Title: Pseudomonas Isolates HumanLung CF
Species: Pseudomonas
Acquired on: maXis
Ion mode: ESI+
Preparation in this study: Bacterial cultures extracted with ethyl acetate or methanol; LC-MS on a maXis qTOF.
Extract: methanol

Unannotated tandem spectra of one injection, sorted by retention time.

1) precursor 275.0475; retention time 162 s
MAJOR: 120.077, 182.998, 235.115, 156.138, 177.050, 156.008, 232.987, 256.194, 261.100, 151.053, 208.967, 264.108, 174.812, 206.103

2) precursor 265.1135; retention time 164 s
MAJOR: 206.083, 207.091
MODERATE: 247.095, 244.126, 263.150, 159.068, 213.083, 228.754, 233.129, 257.093, 173.098, 63.022, 200.095, 219.152

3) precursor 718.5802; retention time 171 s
MAJOR: 577.514
MODERATE: 578.521, 575.504, 716.523, 576.511, 164.007, 652.898
MINOR: 424.284, 302.112, 714.338, 581.116, 182.014, 365.993, 708.304

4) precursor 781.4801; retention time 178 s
MAJOR: 453.217, 432.388, 564.917, 611.821, 643.153, 389.169, 668.873, 396.853, 673.228, 349.168, 687.881, 772.904, 172.103, 441.288

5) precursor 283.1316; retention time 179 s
MAJOR: 211.059
MODERATE: 281.172, 262.285, 265.848, 155.187, 157.119, 281.134, 153.127, 125.973, 135.115, 279.176, 281.203, 112.964, 183.071

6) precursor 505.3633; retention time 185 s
MAJOR: 349.205, 264.875, 158.138, 265.189, 221.160, 375.721, 235.099, 291.164, 334.276, 389.926, 125.139, 415.206, 503.221, 251.159

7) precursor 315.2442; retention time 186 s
MAJOR: 313.196
MODERATE: 208.139, 124.115, 283.072, 313.298, 307.109, 271.729, 104.070, 239.015, 254.103, 159.070, 280.237, 127.097, 195.097

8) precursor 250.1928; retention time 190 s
MAJOR: 164.925, 119.056, 194.889, 106.052, 248.160, 113.152, 158.975, 178.084, 206.913, 213.118, 233.911, 156.944, 188.976, 219.117

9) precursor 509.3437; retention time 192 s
MAJOR: 266.151
MODERATE: 267.153, 284.160
MINOR: 264.132, 265.173, 268.170, 358.013, 104.950, 250.120, 162.979, 239.125, 265.139, 371.813

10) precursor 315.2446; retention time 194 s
MAJOR: 313.209
MODERATE: 110.108, 223.105, 136.060, 183.071, 254.160, 263.197, 272.271, 239.156, 277.214, 276.178, 295.187, 201.080, 296.200

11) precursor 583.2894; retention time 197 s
MAJOR: 568.233, 236.820, 260.161, 279.122, 569.227, 319.129, 374.149, 216.114, 264.192, 386.035, 453.941, 258.114, 461.993
MODERATE: 259.101

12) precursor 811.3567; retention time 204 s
MAJOR: 425.135
MODERATE: 426.137, 427.134
MINOR: 409.142, 295.153, 426.073, 751.083, 676.825, 423.456

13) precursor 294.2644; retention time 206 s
MAJOR: 160.132
MODERATE: 280.262, 142.129, 292.169, 62.019, 102.096, 159.932, 163.027, 279.235
MINOR: 175.979, 184.952, 149.127, 161.137, 178.892

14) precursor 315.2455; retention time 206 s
MAJOR: 196.974, 184.078, 313.206, 275.054, 279.238, 253.199, 262.219, 277.217, 186.060, 222.875, 258.182, 191.792, 245.078, 149.064

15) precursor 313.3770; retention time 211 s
MAJOR: 296.332
MODERATE: 311.345, 65.079, 297.338, 209.896, 197.044
MINOR: 133.108, 183.065, 188.959, 280.886, 294.274, 174.893, 186.918, 311.233

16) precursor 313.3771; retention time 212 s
MAJOR: 296.331
MODERATE: 297.333, 174.008, 92.955, 170.064, 118.159, 294.320, 160.078, 213.169, 244.723, 270.078, 233.269, 108.956, 187.986

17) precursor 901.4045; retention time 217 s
MAJOR: 616.175, 617.182
MINOR: 619.180, 618.176, 658.202, 576.384, 616.690, 571.232, 431.407, 209.035, 331.922, 645.899, 444.938, 615.176

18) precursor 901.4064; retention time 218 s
MAJOR: 616.177, 617.178
MODERATE: 615.176
MINOR: 618.179, 398.807, 632.176, 614.715, 328.191, 557.186, 706.650, 128.119, 494.987, 763.438, 448.412

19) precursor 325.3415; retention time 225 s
MAJOR: 308.297, 285.277
MODERATE: 172.045, 265.069, 177.164, 306.318, 236.003, 95.087, 135.116, 236.961, 182.159, 114.098, 140.105, 163.154

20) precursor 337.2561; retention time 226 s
MAJOR: 323.342, 253.136, 155.107, 142.957, 331.215, 172.941, 179.009, 335.226, 270.912, 317.212, 279.105, 204.873, 257.000, 292.026

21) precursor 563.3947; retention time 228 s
MAJOR: 294.183
MODERATE: 292.166, 295.190, 293.208
MINOR: 293.175, 253.168, 461.145, 143.002, 220.987, 377.183, 212.154, 133.087, 208.009, 521.145

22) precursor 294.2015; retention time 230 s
MAJOR: 160.133
MODERATE: 161.134, 226.772, 185.087, 159.962, 84.959, 142.124, 111.077, 131.839, 291.852, 135.136, 201.928, 171.799, 274.217

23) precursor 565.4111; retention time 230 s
MAJOR: 294.181, 293.208
MODERATE: 295.180, 292.172, 191.120, 296.197, 563.814, 448.269, 272.200, 158.050, 400.064
MINOR: 250.881, 134.948, 434.176

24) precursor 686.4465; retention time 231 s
MAJOR: 272.201
MODERATE: 273.205, 270.184
MINOR: 271.189, 274.206, 620.570, 659.972, 686.445

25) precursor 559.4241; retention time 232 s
MAJOR: 288.195, 272.202
MODERATE: 273.203, 270.184, 289.199
MINOR: 293.203, 271.896, 148.089, 212.009, 292.163, 144.011, 284.211, 248.965, 270.133

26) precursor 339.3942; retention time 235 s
MAJOR: 337.233, 322.344
MODERATE: 323.348, 60.921, 324.355, 279.128, 116.087, 204.003, 321.150, 282.141, 336.764
MINOR: 153.109, 280.979, 169.955

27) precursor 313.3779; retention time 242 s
MAJOR: 296.333
MODERATE: 297.334, 194.091, 106.089, 121.967, 304.270, 102.093, 247.097, 286.058, 200.215, 252.943, 158.922, 189.085, 175.064

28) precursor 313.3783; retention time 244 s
MAJOR: 296.331
MODERATE: 106.086, 297.332, 103.057, 276.766, 202.896, 175.019, 309.123, 219.213
MINOR: 252.788, 131.118, 144.075, 278.165, 132.981

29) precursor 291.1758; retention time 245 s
MAJOR: 160.133, 289.197
MODERATE: 140.106, 273.220, 142.127, 175.067, 161.141, 289.125, 176.068, 246.966, 132.108, 263.064, 146.053, 196.131

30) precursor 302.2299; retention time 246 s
MAJOR: 300.196
MODERATE: 198.088, 183.066, 184.078, 172.076, 200.102
MINOR: 154.063, 88.028, 196.050, 126.930, 156.943, 168.038, 212.106, 225.013

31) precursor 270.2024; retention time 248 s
MAJOR: 159.067
MODERATE: 172.074, 184.076, 160.071, 252.268, 195.139, 185.078, 173.085, 193.164, 200.071, 196.143, 260.713, 132.832, 158.065

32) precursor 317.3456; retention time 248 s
MAJOR: 315.224
MODERATE: 298.308
MINOR: 248.108, 98.023, 209.072, 265.062, 101.876, 162.932, 291.726, 106.084, 143.002, 160.135, 170.116, 156.137

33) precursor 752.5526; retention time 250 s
MAJOR: 437.192, 438.197
MODERATE: 338.306, 338.350, 439.193
MINOR: 436.675, 529.192, 304.134, 322.350, 391.368, 249.024, 436.908, 404.437, 525.870

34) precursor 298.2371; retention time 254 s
MAJOR: 296.201
MODERATE: 172.077, 159.066, 173.081, 160.074, 184.076, 257.244, 186.089
MINOR: 198.090, 199.092, 165.100, 149.993, 47.018, 292.818

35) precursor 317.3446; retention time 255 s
MAJOR: 315.227
MODERATE: 161.938
MINOR: 306.881, 105.033, 106.085, 81.101, 231.921, 102.091, 270.270, 188.846, 186.089, 272.309, 205.095, 175.019

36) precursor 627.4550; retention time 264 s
MAJOR: 314.212
MODERATE: 315.214, 313.359
MINOR: 317.222, 174.058, 296.333, 311.188, 335.298, 314.993, 338.102, 463.070

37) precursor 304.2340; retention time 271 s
MAJOR: 302.211
MODERATE: 159.068, 172.078
MINOR: 302.172, 173.082, 179.076, 175.065, 225.205, 131.075, 160.081, 176.064, 162.055, 143.115, 191.983

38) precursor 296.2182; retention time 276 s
MAJOR: 172.077, 210.091, 159.067, 224.106, 160.134, 211.099
MODERATE: 196.075, 158.059, 102.092, 184.076, 294.244, 198.095, 235.048, 212.104

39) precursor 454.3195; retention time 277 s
MAJOR: 313.273
MODERATE: 314.276, 367.916, 442.886
MINOR: 343.072, 193.145, 222.200, 233.215, 277.924, 315.274, 288.853, 377.900, 282.271, 357.678

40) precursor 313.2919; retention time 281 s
MAJOR: 296.331, 257.183
MODERATE: 263.973, 234.079, 143.110, 297.332, 149.999, 309.034, 311.176, 159.070, 162.059, 144.042, 311.226, 230.884

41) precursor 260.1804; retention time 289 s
MAJOR: 175.063
MODERATE: 188.071, 258.149
MINOR: 176.065, 202.084, 189.072, 146.059, 82.035, 176.999, 204.964, 177.134, 217.144, 225.784, 162.052

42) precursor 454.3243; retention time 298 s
MAJOR: 313.274
MODERATE: 314.276, 436.282, 393.243, 437.286
MINOR: 282.279, 216.065, 394.250

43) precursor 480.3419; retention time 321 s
MAJOR: 339.288
MODERATE: 462.295, 340.291, 463.304, 308.293, 419.259, 420.259
MINOR: 341.291, 216.064, 309.300, 342.295

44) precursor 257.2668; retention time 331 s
MAJOR: 175.063, 188.070
MODERATE: 147.068, 127.098, 224.129, 144.043, 73.023, 242.139, 241.163, 255.288, 171.196, 130.069, 176.066, 179.874

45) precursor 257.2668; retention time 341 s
MAJOR: 175.064, 186.054
MODERATE: 204.949, 202.084, 215.090, 95.088, 111.891, 187.115, 220.986, 146.057, 223.070, 136.910, 169.982, 233.994

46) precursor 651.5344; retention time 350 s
MAJOR: 326.248
MODERATE: 327.251, 324.231
MINOR: 286.827, 533.188, 165.110, 415.007, 649.451, 264.931, 176.966, 303.248, 232.893, 322.165, 514.115

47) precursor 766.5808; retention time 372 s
MAJOR: 163.111, 480.266, 748.342, 106.063, 711.851, 165.092, 749.507, 726.460, 172.885, 251.122, 315.009, 617.883, 702.190, 573.128

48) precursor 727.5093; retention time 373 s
MAJOR: 723.505, 725.500, 613.879, 416.948, 656.783
MODERATE: 480.824, 605.169, 510.226, 264.291, 577.524, 618.561, 669.032, 177.107, 213.107

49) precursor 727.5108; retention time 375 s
MAJOR: 706.495, 724.495, 423.797, 717.003, 723.502, 724.530, 498.652, 682.863, 725.509, 111.042, 375.197, 666.085, 564.746, 701.077

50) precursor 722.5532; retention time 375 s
MAJOR: 578.523, 577.526
MODERATE: 291.229, 579.529, 95.084, 165.090, 133.084, 549.482, 718.548, 248.215, 266.254, 397.860, 240.235, 308.300

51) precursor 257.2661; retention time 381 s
MAJOR: 175.062
MODERATE: 213.927, 231.978, 195.930, 162.069, 130.062, 255.279, 185.048, 239.145, 211.113, 206.264, 175.108, 200.011, 222.114

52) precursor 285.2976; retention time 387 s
MAJOR: 186.054
MODERATE: 175.063, 188.070, 146.059, 202.086, 174.054, 187.056, 189.077
MINOR: 81.097, 112.121, 134.066, 268.260, 246.920, 120.993

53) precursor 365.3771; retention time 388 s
MAJOR: 283.310, 284.314
MODERATE: 280.907, 69.896, 329.994, 292.952, 363.287, 327.201, 248.957, 286.164, 167.120, 260.175, 325.168, 345.038

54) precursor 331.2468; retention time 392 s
MAJOR: 329.078, 148.073, 156.890, 177.896, 268.195, 158.928, 163.921, 311.069, 147.836, 178.090, 301.898, 329.166, 329.228, 232.107

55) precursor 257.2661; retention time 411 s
MAJOR: 175.065
MODERATE: 188.068, 122.838, 127.994, 135.964, 233.900, 255.145, 67.885, 147.065, 242.014, 73.906, 135.079, 129.070, 193.013

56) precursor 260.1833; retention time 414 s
MAJOR: 175.063
MODERATE: 146.058, 189.075, 258.145, 258.285, 220.155, 238.954, 186.058, 176.065, 217.143, 243.099, 247.064, 138.938, 204.098

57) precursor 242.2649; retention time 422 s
MAJOR: 134.943, 158.154, 199.120, 240.185, 149.021, 147.060, 178.994, 159.106, 237.096, 54.995, 139.013, 223.043, 240.078, 219.088

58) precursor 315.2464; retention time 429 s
MAJOR: 175.060
MODERATE: 176.070, 146.061, 296.341, 313.210, 166.923, 238.060, 160.077, 186.931, 147.085, 188.067, 213.159, 111.914, 156.898

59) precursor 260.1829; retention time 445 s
MAJOR: 175.063
MODERATE: 258.146, 188.068, 258.278, 170.081, 249.032, 199.952, 130.069, 207.182, 213.086, 220.102, 218.867, 181.101, 146.061

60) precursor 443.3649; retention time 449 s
MAJOR: 441.256, 226.950
MODERATE: 441.763, 121.067, 192.952, 311.298, 318.138, 326.806, 340.210, 134.996, 294.173, 306.026, 341.165, 234.945
